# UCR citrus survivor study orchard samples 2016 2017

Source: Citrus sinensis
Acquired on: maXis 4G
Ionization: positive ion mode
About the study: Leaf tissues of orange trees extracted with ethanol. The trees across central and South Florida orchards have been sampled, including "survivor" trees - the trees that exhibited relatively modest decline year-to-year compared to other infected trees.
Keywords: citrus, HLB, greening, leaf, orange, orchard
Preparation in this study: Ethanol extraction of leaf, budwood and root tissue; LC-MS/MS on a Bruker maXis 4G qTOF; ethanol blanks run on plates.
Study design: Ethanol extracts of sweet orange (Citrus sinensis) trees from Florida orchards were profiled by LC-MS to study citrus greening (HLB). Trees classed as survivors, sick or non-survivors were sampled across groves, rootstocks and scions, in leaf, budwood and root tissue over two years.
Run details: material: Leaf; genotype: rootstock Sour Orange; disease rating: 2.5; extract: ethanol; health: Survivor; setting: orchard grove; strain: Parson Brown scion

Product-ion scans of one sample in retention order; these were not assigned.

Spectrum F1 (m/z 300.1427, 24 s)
#m/z|rel_int [%]
86.061|5
121.064|100
127.039|10
138.087|18
144.096|5
227.046|5
300.142|58

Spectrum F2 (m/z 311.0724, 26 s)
#m/z|rel_int [%]
86.097|7
121.064|100
125.055|5
127.039|9
132.098|11
145.051|9
152.044|4
152.106|4
157.023|4
171.074|5
193.004|7
208.110|4
238.018|4
238.149|6
309.040|8
311.071|78

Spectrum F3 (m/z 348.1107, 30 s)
#m/z|rel_int [%]
91.038|5
110.018|6
121.061|5
129.106|4
137.063|10
137.084|4
141.047|4
147.032|5
147.077|5
148.050|5
149.064|7
150.037|5
151.033|6
155.066|4
167.070|58
177.054|22
187.097|4
191.021|9
194.117|5
200.999|7
207.003|4
209.080|19
210.083|7
211.069|4
225.018|4
227.090|100
228.091|18
229.101|5
234.984|5
247.125|5
249.100|4
251.013|5
290.086|6
301.038|5
332.157|5
346.143|7

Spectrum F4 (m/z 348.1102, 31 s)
#m/z|rel_int [%]
89.016|6
105.917|5
109.007|6
121.025|7
121.070|9
122.027|6
133.064|9
137.056|10
138.094|5
140.069|5
147.098|6
149.057|10
151.036|6
156.054|9
166.060|5
167.069|100
168.066|11
177.050|35
185.092|6
191.044|5
205.187|7
209.079|38
210.079|5
210.987|6
211.073|7
215.102|6
227.090|83
228.077|11
229.117|4
244.169|5
260.059|5
264.964|8
270.002|5
303.985|5
304.070|6
346.070|5

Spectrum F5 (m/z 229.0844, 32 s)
#m/z|rel_int [%]
115.053|1
119.046|2
129.072|2
129.102|2
131.049|1
137.057|4
141.959|2
144.084|2
145.064|2
147.043|3
152.104|1
155.059|2
155.083|2
159.041|4
159.076|2
159.972|3
160.045|1
168.036|3
169.066|1
171.050|2
175.037|7
183.035|2
185.059|3
186.067|4
186.935|2
187.037|6
199.033|2
206.994|2
208.046|2
211.077|3
213.054|7
214.063|12
216.967|2
217.051|8
217.174|2
229.086|100

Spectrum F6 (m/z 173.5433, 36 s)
#m/z|rel_int [%]
107.011|8
115.003|6
128.021|9
132.025|17
140.944|6
140.980|12
142.999|10
150.003|10
150.023|9
155.159|10
155.955|5
156.961|5
162.034|39
162.999|6
168.022|7
171.039|100
172.041|10

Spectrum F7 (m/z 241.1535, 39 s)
#m/z|rel_int [%]
121.061|5
128.103|11
147.107|4
151.024|4
154.909|4
168.983|3
173.061|3
175.041|4
180.018|6
180.069|6
188.043|5
196.089|5
201.054|2
209.059|6
222.085|6
225.094|4
226.986|5
241.156|100

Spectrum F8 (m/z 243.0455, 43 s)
#m/z|rel_int [%]
84.957|11
98.971|7
128.060|15
131.049|26
160.027|8
163.042|10
172.053|9
179.080|7
179.970|7
187.017|11
187.060|11
188.042|10
188.973|10
189.045|7
195.051|8
196.017|10
199.066|12
200.148|6
201.053|15
209.222|10
212.988|4
213.044|12
213.088|7
227.066|7
229.072|11
243.046|100

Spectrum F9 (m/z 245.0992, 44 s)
#m/z|rel_int [%]
84.042|9
95.086|9
140.070|8
173.051|10
175.000|13
175.033|10
176.046|10
177.054|6
181.033|7
183.781|13
187.029|8
189.187|5
191.062|6
204.037|6
209.075|10
213.031|11
215.025|9
215.936|9
219.016|6
220.965|7
222.929|9
225.104|10
227.956|6
229.081|28
245.102|100

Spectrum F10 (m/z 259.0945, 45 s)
#m/z|rel_int [%]
107.047|4
113.057|5
116.071|3
153.060|6
166.075|4
167.071|6
175.973|6
176.043|4
189.052|7
191.013|3
193.046|3
195.046|5
200.867|2
201.056|5
202.149|6
202.902|3
205.049|15
219.049|5
221.033|4
226.064|5
227.067|3
229.016|3
229.049|33
229.082|8
231.098|3
233.071|5
234.943|8
242.136|5
243.096|6
246.056|4
248.913|5
248.941|3
252.939|7
253.943|4
254.964|5
259.097|100

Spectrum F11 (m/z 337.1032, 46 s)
#m/z|rel_int [%]
86.097|5
99.044|10
118.942|12
121.030|17
138.964|9
139.038|8
141.059|7
146.105|7
147.113|12
174.076|6
174.135|11
189.160|5
228.041|7
240.032|9
241.967|4
254.966|8
262.995|18
288.994|13
290.883|6
291.885|11
294.923|10
295.912|4
297.266|8
306.037|6
308.038|6
308.907|8
312.899|7
331.914|6
335.067|9
335.127|33
335.168|5
337.103|100

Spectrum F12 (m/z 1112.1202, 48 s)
#m/z|rel_int [%]
148.074|5
160.074|32
161.078|6
191.117|100
192.122|13

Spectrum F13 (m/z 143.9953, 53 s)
#m/z|rel_int [%]
84.955|41
100.072|52
102.967|91
119.974|46
120.977|36
121.968|100
122.019|68
127.074|38
132.006|61
133.973|52
134.034|61

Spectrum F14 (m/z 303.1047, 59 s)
#m/z|rel_int [%]
115.057|33
140.070|32
159.907|15
181.079|30
184.973|32
186.921|28
201.088|32
201.982|30
212.058|17
221.021|13
224.072|43
234.978|34
240.030|28
241.064|20
242.110|16
245.118|23
259.096|100
260.098|21
263.988|18
264.859|32
277.017|20
284.134|25
289.109|23
296.910|17
301.050|24
301.085|22
301.126|90

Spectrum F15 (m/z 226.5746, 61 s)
#m/z|rel_int [%]
84.960|18
87.045|28
114.052|22
115.086|23
117.981|29
121.028|21
128.063|21
134.940|18
137.128|21
145.067|33
145.952|21
149.048|29
152.057|24
152.951|29
157.944|19
159.968|33
160.053|23
160.971|18
168.950|17
169.065|19
170.963|20
175.039|22
178.989|23
183.085|17
184.944|24
184.966|100
187.009|25
187.036|34
201.049|20
202.974|22
204.052|59
207.990|20
211.070|15
213.062|24
214.061|38
225.071|46

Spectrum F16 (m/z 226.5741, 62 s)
#m/z|rel_int [%]
83.048|32
115.975|20
127.034|43
129.055|18
143.055|16
152.986|17
154.050|21
154.993|17
156.957|17
159.040|27
161.942|21
162.016|22
168.055|26
168.955|18
171.141|30
174.986|21
175.035|60
176.027|18
176.979|21
179.026|19
184.966|100
185.971|17
186.947|21
186.965|20
187.076|16
198.960|27
201.090|29
204.957|20
207.983|26
209.985|23
210.980|17
211.071|17
213.055|41
214.060|17
215.069|19
225.032|22

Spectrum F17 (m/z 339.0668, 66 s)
#m/z|rel_int [%]
85.025|15
105.012|12
127.035|6
143.001|6
145.049|5
147.039|8
155.033|8
175.033|7
178.047|6
179.091|10
201.009|6
209.035|6
219.020|9
231.039|6
237.030|6
256.980|7
260.953|4
279.033|5
292.862|9
295.078|6
296.911|8
298.917|5
308.906|7
313.932|7
330.687|5
331.929|5
336.909|6
337.104|100
339.066|95

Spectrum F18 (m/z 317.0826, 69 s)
#m/z|rel_int [%]
105.031|24
106.037|7
122.023|14
125.056|10
127.036|25
130.975|7
149.054|25
150.067|7
153.054|57
155.060|9
184.094|6
193.024|3
194.961|5
195.064|50
196.073|10
200.056|4
219.016|5
229.110|5
230.016|4
231.077|5
233.023|6
244.053|5
259.084|5
271.045|7
273.093|9
282.039|4
282.092|6
299.154|8
308.982|3
314.932|5
315.064|22
315.111|3
317.080|100

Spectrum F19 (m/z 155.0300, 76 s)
#m/z|rel_int [%]
113.013|9
113.964|5
125.985|9
128.991|9
142.982|30
155.029|100

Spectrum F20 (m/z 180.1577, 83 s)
#m/z|rel_int [%]
123.034|61
133.073|72
134.965|49
136.029|91
136.080|100
137.026|49
157.969|70
161.132|54
163.026|58
171.014|58
178.064|72
180.154|61

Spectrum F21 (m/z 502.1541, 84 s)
#m/z|rel_int [%]
139.037|100
140.041|6
387.091|35
388.094|8
502.153|19

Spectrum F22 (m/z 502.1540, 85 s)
#m/z|rel_int [%]
116.070|7
137.058|29
139.037|100
140.044|7
177.052|11
387.091|56
388.094|11
499.140|7
502.153|28

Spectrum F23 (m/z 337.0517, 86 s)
#m/z|rel_int [%]
87.009|2
99.043|2
101.022|1
120.081|1
127.043|2
129.102|1
141.958|2
145.026|1
145.049|4
147.028|1
157.083|2
159.028|1
159.059|1
176.058|2
177.051|1
189.048|2
199.820|2
203.063|2
204.030|1
205.087|1
215.028|1
231.055|3
239.034|2
248.016|1
285.039|1
294.916|2
303.182|1
307.920|2
312.927|2
313.828|3
318.073|2
332.222|1
335.066|3
335.144|2
335.257|1
337.053|100

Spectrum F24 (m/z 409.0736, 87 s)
#m/z|rel_int [%]
105.033|25
109.062|5
120.079|9
125.007|7
132.085|5
136.060|7
145.027|15
145.047|6
147.046|5
150.968|5
165.091|7
169.122|7
177.054|24
178.990|5
181.073|5
194.069|6
195.065|5
197.044|5
227.088|5
233.027|21
236.032|5
237.026|8
238.070|7
246.078|7
250.992|5
275.011|7
275.100|6
319.054|5
324.994|5
331.030|5
364.168|5
367.015|7
384.071|5
407.079|7
407.138|6
409.070|100

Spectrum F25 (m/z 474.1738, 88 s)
#m/z|rel_int [%]
86.095|13
121.064|9
127.038|18
132.042|9
135.047|14
177.055|15
191.062|9
191.081|13
195.070|12
220.099|9
233.079|9
244.137|11
248.893|16
257.135|9
274.143|11
286.132|10
293.050|9
294.064|16
300.101|9
316.683|10
319.111|10
323.684|9
327.127|23
345.126|100
346.140|9
349.084|11
415.094|14
418.179|10
430.768|17
446.254|11
454.196|11
456.052|10
471.142|12
471.210|10
472.160|9
474.176|67

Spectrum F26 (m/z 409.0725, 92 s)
#m/z|rel_int [%]
98.973|3
105.032|4
106.028|3
119.032|3
127.039|7
145.027|8
145.051|4
149.062|6
155.079|3
161.066|3
177.053|59
178.056|4
187.016|3
199.035|31
200.036|8
200.102|3
215.016|6
216.984|3
219.015|3
231.030|3
233.028|26
237.027|9
241.105|3
246.095|3
252.119|3
256.968|3
274.044|3
275.961|3
278.010|3
312.986|3
359.054|4
364.046|3
367.102|4
370.419|4
401.071|5
409.075|100

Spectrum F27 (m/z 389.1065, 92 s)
#m/z|rel_int [%]
117.034|7
145.027|13
145.049|5
147.028|4
177.055|100
178.058|13
189.038|7
207.062|6
249.070|6

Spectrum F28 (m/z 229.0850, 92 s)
#m/z|rel_int [%]
85.027|3
95.079|3
109.031|7
119.048|3
127.026|3
129.102|3
131.047|4
135.116|3
141.067|3
145.102|2
155.081|4
158.072|6
159.043|4
159.966|3
160.045|2
163.038|3
165.025|4
167.032|3
167.075|2
169.188|2
175.035|5
184.087|2
187.026|5
201.050|2
201.091|2
203.035|2
208.046|2
209.986|5
211.079|3
213.054|3
214.062|11
219.016|2
221.033|3
225.046|4
227.070|2
229.085|100

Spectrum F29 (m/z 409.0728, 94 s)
#m/z|rel_int [%]
105.033|3
117.032|4
123.083|2
127.038|3
136.059|5
145.027|6
145.049|5
149.056|2
162.040|2
163.059|2
177.053|30
178.056|9
179.062|2
199.035|14
200.036|2
215.014|2
233.026|14
246.040|1
281.097|7
289.094|1
307.105|4
391.061|3
409.074|100

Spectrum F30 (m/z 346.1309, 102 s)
#m/z|rel_int [%]
127.036|5
164.082|6
180.073|8
181.083|41
195.101|37
196.101|6
225.110|100
226.111|13
344.110|4

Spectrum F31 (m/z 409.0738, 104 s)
#m/z|rel_int [%]
117.031|4
145.027|21
149.061|3
162.054|6
177.013|2
177.053|52
178.056|8
199.036|24
215.017|4
233.026|26
234.032|2
409.075|100

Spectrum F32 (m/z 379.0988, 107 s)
#m/z|rel_int [%]
81.032|5
85.023|5
95.045|4
113.058|4
116.074|6
126.061|6
145.022|5
145.049|13
151.033|5
157.028|4
161.044|4
163.027|6
167.105|4
174.084|6
177.055|8
181.053|5
197.084|6
199.094|4
218.053|5
220.122|7
229.129|6
237.030|6
241.036|6
249.055|6
257.061|4
263.133|5
265.042|5
288.838|5
295.063|6
296.923|4
313.107|5
329.073|5
338.052|6
377.006|5
377.146|8
379.100|100

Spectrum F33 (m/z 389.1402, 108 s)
#m/z|rel_int [%]
85.026|13
120.081|8
127.038|9
136.114|6
145.027|11
147.051|6
149.056|6
163.075|7
164.979|7
171.015|6
175.039|13
175.111|7
177.055|100
178.054|19
179.126|6
188.044|6
206.070|6
207.063|17
219.106|6
229.146|7
238.031|11
247.085|6
261.061|7
283.039|6
285.100|6
293.061|6
303.105|33
304.062|7
315.093|6
343.142|6
346.236|6
358.903|7
369.113|8
387.058|6
387.163|16
389.146|75

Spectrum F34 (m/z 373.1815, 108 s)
#m/z|rel_int [%]
86.030|8
87.053|6
89.006|6
89.058|8
97.026|7
107.047|7
111.075|8
116.067|8
120.092|7
128.041|7
130.046|7
148.115|8
165.090|8
177.055|29
181.076|9
195.063|25
199.074|6
216.038|9
223.051|7
231.168|7
234.986|7
235.092|8
239.113|10
255.104|8
258.021|7
293.107|8
305.004|7
327.042|6
342.112|6
348.984|7
351.005|8
354.124|10
355.115|17
370.947|10
371.171|55
373.184|100

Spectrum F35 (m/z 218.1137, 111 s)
#m/z|rel_int [%]
86.094|5
106.039|8
130.085|9
143.986|9
171.119|9
172.068|8
172.098|30
174.090|8
175.091|16
175.925|6
176.946|7
177.054|9
180.066|9
182.038|9
190.953|9
194.039|15
196.917|8
200.095|9
201.163|8
207.061|7
209.065|8
215.058|8
218.116|100

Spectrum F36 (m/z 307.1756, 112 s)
#m/z|rel_int [%]
114.103|5
117.029|5
145.029|25
177.053|100
178.055|6
248.128|7
307.177|99

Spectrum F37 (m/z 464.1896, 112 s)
#m/z|rel_int [%]
85.028|12
97.029|24
111.043|15
115.029|14
121.061|36
125.058|22
133.048|20
136.036|12
149.096|13
151.040|82
152.043|12
152.106|19
153.052|40
154.050|34
163.060|13
168.076|20
169.048|11
177.050|10
178.045|13
179.039|10
193.085|17
196.070|14
211.094|28
212.095|14
220.096|20
246.052|10
267.125|11
285.131|37
295.082|20
298.079|14
345.124|12
349.077|16
373.081|14
417.096|10
462.145|24
464.189|100

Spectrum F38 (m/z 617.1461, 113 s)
#m/z|rel_int [%]
307.057|4
325.071|8
337.071|5
351.087|3
355.081|7
379.078|4
391.079|6
399.038|5
409.092|3
411.038|6
427.101|4
429.055|7
439.099|4
441.053|6
457.106|6
459.058|4
471.063|5
475.128|3
479.088|4
483.059|3
497.112|6
509.100|4
527.123|6
531.087|6
559.140|3
577.160|10
581.127|8
595.162|18
596.167|6
599.135|20
600.146|4
605.139|4
614.143|23
614.641|18
615.146|8
617.148|100

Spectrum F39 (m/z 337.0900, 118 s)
#m/z|rel_int [%]
85.027|4
110.976|4
137.174|6
138.027|6
143.117|6
151.033|5
154.056|5
163.033|5
166.063|4
171.114|4
171.927|7
175.034|5
177.060|7
178.999|4
181.054|17
194.906|5
214.056|8
230.007|4
232.023|7
236.039|4
265.068|5
272.060|6
274.056|7
279.029|4
279.087|5
284.065|5
289.054|5
290.057|9
294.921|5
300.079|6
307.075|16
316.073|8
318.136|4
319.045|5
328.095|7
337.091|100

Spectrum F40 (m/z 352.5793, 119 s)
#m/z|rel_int [%]
98.975|6
127.035|5
128.985|8
144.078|5
180.069|8
209.066|5
212.123|6
215.023|6
224.988|5
231.036|4
231.096|5
237.039|12
239.037|20
245.036|22
251.041|8
251.093|5
254.057|5
257.038|6
260.044|5
263.037|6
271.024|5
272.040|11
274.748|5
280.994|5
281.050|23
286.933|6
287.047|9
290.057|9
294.044|6
311.094|5
323.062|8
332.064|100
333.857|5
340.967|5
341.072|17
350.085|17
